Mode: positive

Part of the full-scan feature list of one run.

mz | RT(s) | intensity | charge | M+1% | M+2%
847.594 | 166 | 4.3e3 | - | - | -
272.933 | 166 | 7.4e3 | - | - | -
343.541 | 166 | 6.6e3 | 3 | 58 | -
688.773 | 166 | 6.0e3 | 2 | 72 | -
360.236 | 166 | 5.8e3 | - | - | -
847.095 | 166 | 3.8e3 | 3 | 157 | -
343.128 | 166 | 9.6e3 | - | - | -
580.086 | 166 | 5.4e3 | 2 | 36 | -
773.113 | 166 | 4.9e3 | - | - | -
579.838 | 166 | 4.4e3 | 2 | 92 | -
397.225 | 167 | 8.4e3 | 2 | 45 | -
544.630 | 167 | 4.1e3 | 3 | 87 | -
248.220 | 167 | 1.9e4 | - | - | -
441.789 | 167 | 5.1e3 | - | - | -
455.574 | 167 | 3.9e3 | 3 | 74 | -
442.927 | 167 | 1.7e4 | 3 | 62 | -
663.883 | 167 | 6.7e3 | 2 | 73 | -
882.563 | 167 | 4.7e3 | 1 | 55 | -
245.135 | 168 | 5.2e3 | - | - | -
147.037 | 168 | 3.9e3 | - | - | -
446.260 | 168 | 4.9e3 | - | - | -
592.282 | 168 | 4.5e3 | 2 | 57 | -
176.553 | 168 | 4.3e3 | - | - | -
250.605 | 168 | 3.9e3 | - | - | -
462.256 | 168 | 1.2e4 | - | - | -
118.122 | 168 | 6.1e3 | - | - | -
409.198 | 168 | 5.2e3 | 3 | 60 | -
548.324 | 168 | 3.9e3 | - | - | -
126.991 | 169 | 4.4e3 | - | - | -
578.302 | 169 | 1.0e4 | 3 | 91 | -
434.235 | 169 | 4.7e3 | - | - | -
433.982 | 169 | 4.8e3 | 2 | 49 | -
439.169 | 169 | 4.6e3 | - | - | -
218.974 | 169 | 4.4e3 | - | - | -
481.261 | 170 | 3.2e4 | 1 | 18 | -
459.279 | 170 | 6.8e3 | - | - | -
239.966 | 171 | 7.2e3 | - | - | -
257.161 | 171 | 6.2e3 | - | - | -
147.034 | 171 | 4.4e3 | - | - | -
730.078 | 172 | 7.0e3 | 3 | 115 | -
443.685 | 172 | 6.9e3 | - | - | -
866.872 | 172 | 5.0e3 | 2 | 86 | -
578.253 | 172 | 3.1e4 | 3 | 90 | -
847.897 | 172 | 2.8e4 | 2 | 82 | -
594.614 | 172 | 1.2e4 | 3 | 92 | -
590.901 | 172 | 7.7e3 | 3 | 97 | -
443.428 | 172 | 7.4e3 | 2 | 46 | -
430.197 | 172 | 5.8e3 | 2 | 45 | -
572.925 | 172 | 5.7e3 | 3 | 112 | -
191.080 | 172 | 5.5e3 | - | - | -
429.947 | 172 | 5.4e3 | 2 | 83 | -
429.119 | 172 | 4.2e3 | - | - | -
469.500 | 172 | 9.6e3 | 2 | 60 | -
469.750 | 172 | 8.7e3 | - | - | -
434.697 | 172 | 8.6e3 | - | - | -
625.996 | 172 | 4.8e3 | - | - | -
625.669 | 172 | 4.7e3 | 1 | 39 | -
402.941 | 172 | 4.6e3 | - | - | -
523.937 | 173 | 2.5e4 | 3 | 88 | -
360.186 | 173 | 1.3e4 | 3 | 56 | -
539.774 | 173 | 8.0e3 | 2 | 42 | -
393.954 | 173 | 5.9e3 | - | - | -
416.227 | 173 | 5.1e3 | - | - | -
536.581 | 173 | 4.1e3 | 3 | 78 | -
523.928 | 173 | 2.1e4 | 3 | 106 | -
516.313 | 173 | 8.6e3 | - | - | -
402.687 | 173 | 4.8e3 | 2 | 58 | -
531.795 | 173 | 4.7e3 | - | - | -
588.959 | 174 | 5.5e3 | 3 | 103 | -
475.327 | 174 | 4.1e3 | - | - | -
502.262 | 174 | 3.9e3 | 2 | 68 | -
255.942 | 174 | 1.2e4 | - | - | -
231.907 | 174 | 5.9e3 | - | - | -
407.705 | 174 | 4.1e3 | - | - | -
462.743 | 174 | 8.0e3 | 2 | 49 | -
445.008 | 174 | 4.8e3 | - | - | -
298.040 | 174 | 4.6e3 | - | - | -
407.460 | 174 | 4.6e3 | - | - | -
520.332 | 175 | 3.1e4 | - | - | -
525.287 | 175 | 2.2e4 | - | - | -
224.072 | 175 | 4.5e3 | - | - | -
236.999 | 175 | 4.9e3 | - | - | -
257.979 | 175 | 4.7e3 | - | - | -
591.786 | 175 | 4.4e3 | 2 | 67 | -
572.814 | 176 | 1.2e4 | 2 | 61 | -
394.860 | 176 | 7.5e3 | 3 | 53 | -
583.797 | 176 | 5.6e3 | - | - | -
471.259 | 176 | 3.8e3 | - | - | -
388.197 | 176 | 2.3e4 | 1 | 37 | -
564.319 | 176 | 2.1e4 | 2 | 64 | -
441.183 | 176 | 1.3e4 | - | - | -
463.162 | 176 | 5.0e3 | - | - | -
304.210 | 176 | 3.8e3 | - | - | -
487.388 | 176 | 1.0e4 | - | - | -
244.197 | 176 | 5.7e3 | - | - | -
532.618 | 176 | 5.5e3 | 3 | 76 | -
611.356 | 177 | 4.3e3 | - | - | -
400.240 | 177 | 1.2e4 | 3 | 56 | -
610.843 | 177 | 5.5e3 | - | - | -
599.843 | 177 | 2.0e4 | 1 | 26 | -
448.213 | 177 | 1.7e4 | 3 | 80 | -
412.883 | 177 | 5.9e3 | - | - | -
671.811 | 177 | 5.1e3 | 2 | 94 | -
571.331 | 178 | 4.1e3 | 2 | 54 | -
147.037 | 178 | 3.8e3 | - | - | -
244.181 | 178 | 1.3e4 | - | - | -
235.175 | 178 | 7.8e3 | 2 | 34 | -
487.351 | 178 | 6.2e3 | 1 | 34 | -
365.115 | 178 | 5.7e3 | - | - | -
160.041 | 178 | 4.2e3 | - | - | -
564.359 | 178 | 2.3e4 | - | - | -
569.313 | 179 | 1.3e4 | 1 | 24 | -
257.975 | 179 | 4.6e3 | - | - | -
218.974 | 179 | 3.8e3 | - | - | -
441.397 | 179 | 1.3e4 | - | - | -
459.481 | 179 | 7.9e3 | - | - | -
612.333 | 179 | 6.3e3 | - | - | -
445.180 | 179 | 5.4e3 | - | - | -
440.149 | 180 | 6.0e3 | - | - | -
459.730 | 180 | 4.1e3 | - | - | -
512.169 | 180 | 4.7e3 | - | - | -
783.360 | 181 | 2.8e4 | - | - | -
535.227 | 181 | 1.1e4 | - | - | -
198.940 | 181 | 1.9e4 | - | - | -
316.055 | 181 | 1.9e4 | - | - | -
194.153 | 181 | 1.1e4 | 1 | 10 | -
188.917 | 181 | 9.4e3 | - | - | -
231.907 | 181 | 8.4e3 | - | - | -
508.026 | 181 | 6.0e3 | - | - | -
556.326 | 181 | 5.9e3 | 2 | 63 | -
507.776 | 181 | 5.3e3 | 2 | 71 | -
218.977 | 181 | 4.0e3 | - | - | -
783.858 | 182 | 3.2e4 | 1 | 31 | -
535.559 | 182 | 1.4e4 | 3 | 66 | -
522.907 | 182 | 4.8e3 | 3 | 78 | -
785.352 | 182 | 4.0e3 | - | - | -
652.025 | 182 | 5.5e3 | 3 | 102 | -
608.384 | 182 | 1.4e4 | 1 | 27 | -
613.340 | 182 | 7.9e3 | - | - | -
236.999 | 183 | 5.8e3 | - | - | -
273.951 | 183 | 5.4e3 | - | - | -
273.955 | 183 | 4.5e3 | - | - | -
218.974 | 183 | 4.4e3 | - | - | -
272.936 | 184 | 6.9e3 | - | - | -
540.039 | 184 | 1.2e4 | - | - | -
539.792 | 184 | 9.9e3 | - | - | -
719.378 | 184 | 3.9e3 | 3 | 109 | -
558.278 | 185 | 1.3e4 | 3 | 91 | -
502.773 | 185 | 6.7e3 | 2 | 67 | -
836.901 | 185 | 4.2e3 | 2 | 108 | -
817.936 | 185 | 9.7e3 | 2 | 90 | -
205.016 | 185 | 5.6e3 | - | - | -
491.729 | 185 | 5.6e3 | - | - | -
334.975 | 185 | 5.1e3 | - | - | -
200.036 | 185 | 4.5e3 | - | - | -
457.176 | 185 | 1.0e4 | 1 | 20 | -
652.406 | 185 | 7.3e3 | 1 | 31 | -
556.989 | 185 | 5.0e3 | 3 | 94 | -
657.364 | 185 | 4.0e3 | 1 | 49 | -
336.166 | 186 | 4.7e3 | - | - | -
326.069 | 186 | 3.8e3 | - | - | -
505.593 | 186 | 4.6e3 | 3 | 63 | -
218.148 | 186 | 4.7e3 | - | - | -
497.210 | 187 | 1.9e4 | 3 | 77 | -
243.206 | 187 | 1.6e4 | - | - | -
509.860 | 187 | 4.4e3 | 3 | 64 | -
231.907 | 187 | 5.7e3 | - | - | -
126.994 | 187 | 4.3e3 | - | - | -
745.310 | 187 | 3.8e3 | 2 | 88 | -
470.761 | 187 | 1.1e4 | 2 | 56 | -
218.977 | 188 | 3.8e3 | - | - | -
696.434 | 189 | 4.3e3 | 1 | 34 | -
273.166 | 189 | 1.4e4 | 1 | 14 | -
229.139 | 189 | 1.3e4 | 1 | 13 | -
713.682 | 189 | 1.3e4 | 3 | 122 | -
231.904 | 189 | 5.5e3 | - | - | -
713.419 | 189 | 5.2e3 | - | - | -
545.256 | 189 | 4.0e3 | - | - | -
260.185 | 189 | 9.5e3 | - | - | -
239.088 | 190 | 3.2e4 | 1 | 11 | -
217.104 | 190 | 7.6e3 | - | - | -
460.252 | 190 | 4.3e3 | - | - | -
173.079 | 190 | 4.1e3 | - | - | -
177.952 | 190 | 5.6e3 | - | - | -
204.102 | 190 | 4.3e3 | - | - | -
241.105 | 191 | 1.1e4 | - | - | -
160.041 | 191 | 7.5e3 | - | - | -
350.116 | 191 | 7.0e3 | - | - | -
241.102 | 191 | 1.1e4 | - | - | -
273.955 | 191 | 4.7e3 | - | - | -
147.035 | 192 | 4.5e3 | - | - | -
286.227 | 192 | 1.7e4 | 2 | 34 | -
188.068 | 192 | 4.5e3 | - | - | -
255.942 | 193 | 1.2e4 | - | - | -
503.536 | 193 | 8.2e3 | 2 | 68 | -
218.974 | 193 | 4.0e3 | - | - | -
503.784 | 193 | 8.3e3 | - | - | -
257.975 | 193 | 4.1e3 | - | - | -
231.907 | 193 | 6.0e3 | - | - | -
236.999 | 194 | 6.2e3 | - | - | -
688.592 | 195 | 5.2e3 | - | - | -
957.000 | 195 | 4.1e3 | - | - | -
633.342 | 196 | 5.2e3 | 1 | 36 | -
688.849 | 196 | 5.1e3 | - | - | -
622.347 | 196 | 1.2e4 | 2 | 62 | -
601.219 | 196 | 1.1e4 | 1 | 26 | 37
641.322 | 196 | 5.2e3 | 2 | 57 | -
633.335 | 196 | 5.0e3 | 2 | 68 | -
232.169 | 196 | 4.0e3 | - | - | -
259.199 | 196 | 2.1e4 | 1 | 14 | -
203.063 | 196 | 1.0e4 | 1 | 15 | -
427.881 | 196 | 5.5e3 | 3 | 83 | -
651.083 | 196 | 4.1e3 | - | - | -
743.951 | 196 | 4.8e3 | - | - | -
743.807 | 196 | 4.6e3 | - | - | -
553.783 | 197 | 1.1e4 | 2 | 38 | -
272.933 | 197 | 8.2e3 | - | - | -
239.966 | 197 | 7.4e3 | - | - | -
255.945 | 197 | 1.1e4 | - | - | -
553.531 | 197 | 1.0e4 | 2 | 71 | -
737.699 | 197 | 4.9e3 | 3 | 103 | -
149.044 | 197 | 4.6e3 | - | - | -
126.989 | 197 | 4.6e3 | - | - | -
256.168 | 197 | 4.2e3 | - | - | -
299.108 | 198 | 3.1e4 | 1 | 10 | -
315.076 | 198 | 4.9e3 | - | - | -
273.951 | 198 | 4.3e3 | - | - | -
406.653 | 198 | 2.1e4 | 2 | 39 | -
425.626 | 198 | 5.5e3 | 2 | 38 | -
910.272 | 199 | 6.6e3 | - | - | -
407.152 | 199 | 6.5e3 | - | - | -
909.829 | 199 | 1.1e4 | 3 | 86 | -
906.287 | 199 | 4.8e3 | - | - | -
910.387 | 199 | 4.3e3 | - | - | -
819.152 | 199 | 1.8e4 | - | - | -
285.131 | 199 | 1.2e4 | - | - | -
909.947 | 199 | 1.1e4 | - | - | -
910.055 | 199 | 1.0e4 | - | - | -
725.011 | 199 | 9.4e3 | - | - | -
869.815 | 199 | 9.4e3 | - | - | -
712.085 | 199 | 8.8e3 | - | - | -
819.446 | 199 | 8.3e3 | - | - | -
870.219 | 199 | 6.5e3 | - | - | -
910.280 | 199 | 6.2e3 | - | - | -
725.356 | 199 | 5.1e3 | - | - | -
846.170 | 200 | 2.0e4 | - | - | -
766.708 | 200 | 9.8e3 | - | - | -
725.185 | 200 | 8.7e3 | - | - | -
870.010 | 200 | 8.4e3 | - | - | -
869.610 | 200 | 7.9e3 | 1 | 32 | -
846.471 | 200 | 6.9e3 | - | - | -
767.010 | 200 | 5.7e3 | - | - | -
906.100 | 200 | 5.4e3 | - | - | -
870.412 | 200 | 4.2e3 | - | - | -
725.516 | 200 | 3.8e3 | - | - | -
126.994 | 200 | 3.8e3 | - | - | -
705.223 | 200 | 3.4e4 | - | - | -
845.969 | 200 | 2.5e4 | - | - | -
705.395 | 200 | 2.1e4 | - | - | -
185.114 | 200 | 2.0e4 | - | - | -
846.270 | 200 | 1.5e4 | - | - | -
705.564 | 200 | 9.9e3 | - | - | -
766.857 | 200 | 8.9e3 | - | - | -
712.229 | 200 | 6.3e3 | - | - | -
247.086 | 200 | 4.1e3 | - | - | -
996.510 | 200 | 4.1e3 | - | - | -
849.765 | 200 | 4.0e3 | - | - | -
849.960 | 200 | 3.8e3 | - | - | -
769.340 | 200 | 2.9e4 | - | - | -
846.069 | 200 | 2.4e4 | - | - | -
769.518 | 200 | 1.6e4 | - | - | -
939.739 | 200 | 1.1e4 | - | - | -
846.370 | 200 | 1.1e4 | - | - | -
858.412 | 201 | 1.7e4 | - | - | -
858.811 | 201 | 1.1e4 | - | - | -
858.008 | 201 | 5.9e3 | - | - | -
772.695 | 201 | 4.9e3 | - | - | -
866.006 | 201 | 4.9e3 | - | - | -
721.997 | 201 | 3.8e3 | - | - | -
715.509 | 201 | 1.6e4 | - | - | -
858.616 | 201 | 1.4e4 | - | - | -
858.208 | 201 | 1.4e4 | - | - | -
715.344 | 201 | 1.3e4 | 3 | 101 | -
715.848 | 201 | 1.0e4 | - | - | -
859.009 | 201 | 6.7e3 | - | - | -
715.179 | 201 | 5.0e3 | - | - | -
866.196 | 201 | 4.2e3 | - | - | -
721.833 | 201 | 3.8e3 | 3 | 81 | -
240.150 | 201 | 2.2e4 | - | - | -
833.399 | 201 | 9.6e3 | - | - | -
700.492 | 201 | 4.9e3 | - | - | -
832.797 | 201 | 2.6e4 | - | - | -
832.998 | 201 | 2.3e4 | - | - | -
832.598 | 201 | 2.2e4 | 1 | 20 | -
694.166 | 201 | 1.8e4 | 3 | 67 | -
833.198 | 201 | 1.7e4 | - | - | -
694.002 | 201 | 1.5e4 | 3 | 105 | -
832.395 | 201 | 9.3e3 | - | - | -
693.830 | 201 | 7.1e3 | 1 | 50 | -
840.385 | 201 | 6.8e3 | - | - | -
536.278 | 201 | 5.8e3 | 2 | 53 | -
840.186 | 201 | 4.9e3 | - | - | -
840.585 | 201 | 4.9e3 | - | - | -
700.329 | 201 | 4.5e3 | 3 | 111 | -
939.949 | 202 | 2.1e4 | - | - | -
594.545 | 202 | 9.8e3 | 2 | 42 | -
594.295 | 202 | 7.9e3 | 2 | 96 | -
942.392 | 202 | 2.3e4 | 2 | 83 | -
641.246 | 202 | 1.2e4 | 3 | 99 | -
940.292 | 202 | 1.2e4 | - | - | -
481.190 | 202 | 6.7e3 | - | - | -
940.406 | 202 | 6.7e3 | - | - | -
481.440 | 202 | 5.6e3 | 2 | 43 | -
628.931 | 202 | 5.2e3 | 3 | 71 | -
940.064 | 203 | 2.1e4 | - | - | -
940.182 | 203 | 1.8e4 | - | - | -
998.691 | 203 | 2.3e4 | - | - | -
255.945 | 203 | 1.0e4 | - | - | -
999.128 | 203 | 6.8e3 | - | - | -
566.559 | 203 | 4.2e3 | - | - | -
566.814 | 203 | 3.9e3 | - | - | -
998.562 | 203 | 1.8e4 | - | - | -
830.354 | 204 | 2.0e4 | - | - | -
922.842 | 204 | 8.2e3 | - | - | -
377.182 | 204 | 3.3e4 | 1 | 18 | 31
425.772 | 204 | 2.8e4 | - | - | -
463.142 | 204 | 2.2e4 | 1 | 16 | 36
855.370 | 204 | 2.2e4 | 1 | 42 | 78
427.771 | 204 | 2.0e4 | - | - | -
871.645 | 204 | 1.4e4 | - | - | -
922.507 | 204 | 1.4e4 | - | - | -
429.394 | 204 | 1.4e4 | - | - | -
389.211 | 204 | 1.3e4 | 1 | 21 | -
922.395 | 204 | 1.3e4 | 3 | 97 | -
873.644 | 204 | 9.3e3 | - | - | -
692.132 | 204 | 7.5e3 | - | - | -
335.174 | 204 | 6.7e3 | - | - | -
692.298 | 204 | 6.7e3 | - | - | -
126.127 | 204 | 2.5e4 | 1 | 8 | -
447.385 | 204 | 1.9e4 | - | - | -
922.618 | 204 | 1.6e4 | - | - | -
526.131 | 204 | 1.4e4 | 1 | 29 | 39
451.166 | 204 | 6.7e3 | - | - | -
991.317 | 204 | 4.4e3 | - | - | -
887.783 | 205 | 8.7e3 | - | - | -
388.192 | 205 | 4.8e3 | 2 | 53 | -
203.063 | 206 | 1.3e4 | - | - | -
272.936 | 206 | 7.3e3 | - | - | -
805.390 | 206 | 2.4e4 | - | - | -
805.589 | 206 | 2.0e4 | - | - | -
805.786 | 206 | 1.5e4 | - | - | -
804.983 | 206 | 9.5e3 | 1 | 79 | -
813.179 | 206 | 4.4e3 | - | - | -
805.192 | 206 | 2.1e4 | - | - | -
812.971 | 206 | 5.5e3 | - | - | -
812.778 | 206 | 4.8e3 | - | - | -
677.646 | 206 | 4.1e3 | - | - | -
433.153 | 207 | 2.9e4 | - | - | -
435.149 | 207 | 9.4e3 | - | - | -
231.907 | 207 | 5.7e3 | - | - | -
881.034 | 207 | 4.1e3 | - | - | -
881.235 | 207 | 3.8e3 | - | - | -
724.691 | 208 | 5.8e3 | 3 | 124 | -
724.855 | 208 | 7.9e3 | 3 | 73 | -
869.617 | 208 | 6.8e3 | - | - | -
869.418 | 208 | 6.1e3 | - | - | -
724.680 | 209 | 5.4e3 | 3 | 133 | -
703.341 | 209 | 5.2e3 | 3 | 141 | -
844.411 | 209 | 5.2e3 | - | - | -
775.425 | 209 | 4.6e3 | - | - | -
304.247 | 209 | 9.5e3 | - | - | -
843.808 | 209 | 7.7e3 | 1 | 24 | -
844.209 | 209 | 7.1e3 | - | - | -
720.796 | 209 | 5.1e3 | - | - | -
229.142 | 209 | 4.4e3 | - | - | -
844.610 | 209 | 4.0e3 | - | - | -
844.011 | 209 | 8.4e3 | 1 | 17 | -
703.508 | 209 | 7.1e3 | 3 | 81 | -
843.816 | 209 | 7.1e3 | 1 | 26 | -
359.105 | 209 | 3.8e3 | - | - | -
98.984 | 211 | 5.5e3 | - | - | -
151.034 | 211 | 7.7e3 | - | - | -
273.955 | 211 | 7.7e3 | - | - | -
167.012 | 211 | 1.8e4 | - | - | -
90.526 | 211 | 4.8e3 | - | - | -
126.990 | 211 | 4.7e3 | - | - | -
255.942 | 212 | 1.2e4 | - | - | -
171.148 | 213 | 2.7e4 | 1 | 9 | -
620.255 | 213 | 4.6e3 | - | - | -
544.029 | 213 | 8.3e3 | 2 | 37 | -
543.775 | 213 | 7.0e3 | 2 | 89 | -
724.700 | 213 | 6.1e3 | 3 | 121 | -
719.377 | 213 | 5.3e3 | 3 | 93 | -
678.770 | 214 | 1.1e4 | - | - | -
678.575 | 214 | 1.1e4 | - | - | -
816.602 | 214 | 9.9e3 | - | - | -
816.400 | 214 | 8.2e3 | - | - | -
847.958 | 214 | 8.1e3 | 2 | 82 | -
848.213 | 214 | 7.6e3 | - | - | -
678.374 | 214 | 7.0e3 | - | - | -
